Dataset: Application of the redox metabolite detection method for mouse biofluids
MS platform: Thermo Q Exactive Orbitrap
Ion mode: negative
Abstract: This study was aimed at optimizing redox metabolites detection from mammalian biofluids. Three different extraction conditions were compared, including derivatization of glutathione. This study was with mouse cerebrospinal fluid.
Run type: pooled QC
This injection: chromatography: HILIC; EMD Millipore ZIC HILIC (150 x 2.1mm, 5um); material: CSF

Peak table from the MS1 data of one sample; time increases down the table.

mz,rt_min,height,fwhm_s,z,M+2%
227.071,5.54,5.9e4,8,-,-
146.025,5.54,5.5e4,22,-,-
122.033,5.54,3.1e4,13,-,-
179.056,5.54,3.1e4,9,-,-
89.047,5.54,2.9e4,10,-,-
99.009,5.56,1.8e5,7,-,-
193.072,5.56,1.2e5,19,-,-
98.025,5.56,8.0e4,54,-,-
298.943,5.59,4.6e4,4,-,-
189.004,5.59,4.3e4,21,-,-
113.061,5.59,3.9e4,10,-,-
258.921,5.59,3.7e4,12,-,-
191.039,5.59,3.2e4,10,-,-
137.024,5.59,3.0e4,10,-,-
583.015,5.61,6.9e4,10,1,-
261.996,5.61,6.6e4,12,-,-
186.046,5.61,3.7e5,30,-,-
110.991,5.61,2.8e5,25,-,-
90.971,5.61,7.5e4,37,-,-
163.025,5.61,4.6e4,19,-,-
234.034,5.61,4.1e4,6,-,-
134.047,5.61,3.6e4,13,-,-
306.967,5.61,3.4e4,6,-,-
89.002,5.61,2.9e4,9,-,-
169.123,5.61,2.9e4,10,-,-
532.946,5.63,3.7e4,6,-,-
130.087,5.64,2.2e5,24,-,-
89.028,5.64,1.0e5,6,-,-
229.016,5.64,5.5e4,4,-,-
152.035,5.64,5.4e4,7,-,-
136.040,5.64,5.3e4,12,-,-
115.021,5.64,5.1e4,22,-,-
224.083,5.64,4.6e4,4,-,-
140.978,5.64,4.4e4,9,-,-
460.901,5.64,4.4e4,22,-,-
155.108,5.64,4.1e4,7,-,-
185.082,5.64,3.7e4,22,-,-
149.995,5.64,3.6e4,9,-,-
151.994,5.64,3.6e4,7,-,-
96.009,5.64,3.5e4,18,-,-
